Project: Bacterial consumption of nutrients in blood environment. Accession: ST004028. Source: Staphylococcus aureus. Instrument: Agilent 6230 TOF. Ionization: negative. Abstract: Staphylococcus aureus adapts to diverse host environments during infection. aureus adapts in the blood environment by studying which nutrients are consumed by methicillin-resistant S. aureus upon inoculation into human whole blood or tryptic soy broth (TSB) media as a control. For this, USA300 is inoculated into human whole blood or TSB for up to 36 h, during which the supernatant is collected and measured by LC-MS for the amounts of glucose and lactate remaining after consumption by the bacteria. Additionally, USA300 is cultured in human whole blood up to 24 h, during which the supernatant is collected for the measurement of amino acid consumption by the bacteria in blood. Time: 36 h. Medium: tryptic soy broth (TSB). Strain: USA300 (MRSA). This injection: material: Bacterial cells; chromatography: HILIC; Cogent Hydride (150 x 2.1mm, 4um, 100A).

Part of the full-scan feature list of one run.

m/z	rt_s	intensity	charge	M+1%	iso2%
1057.883	100	2.1e4	-	-	-
494.102	100	1.8e4	-	-	-
126.997	100	1.7e4	-	-	-
1017.973	100	1.7e4	-	-	-
1056.934	100	1.6e4	-	-	-
180.838	100	1.5e4	-	-	-
280.980	100	1.5e4	-	-	-
249.057	100	1.3e4	-	-	-
692.950	100	1.3e4	-	-	-
400.089	100	1.2e4	-	-	-
837.395	100	1.1e4	-	-	-
1158.991	100	1.0e4	-	-	-
578.204	100	8.7e3	-	-	-
1055.881	101	5.3e4	-	-	-
495.140	101	4.7e4	-	-	-
572.990	101	4.0e4	-	-	-
278.986	101	3.4e4	-	-	-
224.028	101	3.3e4	-	-	-
558.975	101	3.2e4	-	-	-
288.020	101	2.5e4	-	-	-
475.015	101	2.5e4	-	-	-
375.057	101	2.3e4	-	-	-
497.133	101	2.3e4	-	-	-
311.061	101	1.4e4	-	-	-
479.191	102	3.9e4	-	-	-
282.935	102	3.0e4	-	-	-
703.228	102	2.2e4	-	-	-
377.040	102	2.1e4	-	-	-
372.033	102	2.1e4	-	-	-
687.188	102	2.1e4	1	44	-
719.083	102	2.0e4	-	-	-
460.998	102	2.0e4	-	-	-
717.241	102	1.9e4	-	-	-
381.059	102	1.8e4	-	-	-
394.056	102	1.7e4	-	-	-
503.174	102	1.6e4	-	-	-
481.155	102	1.4e4	-	-	-
705.066	102	1.2e4	-	-	-
733.099	102	1.2e4	-	-	-
581.163	102	1.2e4	-	-	-
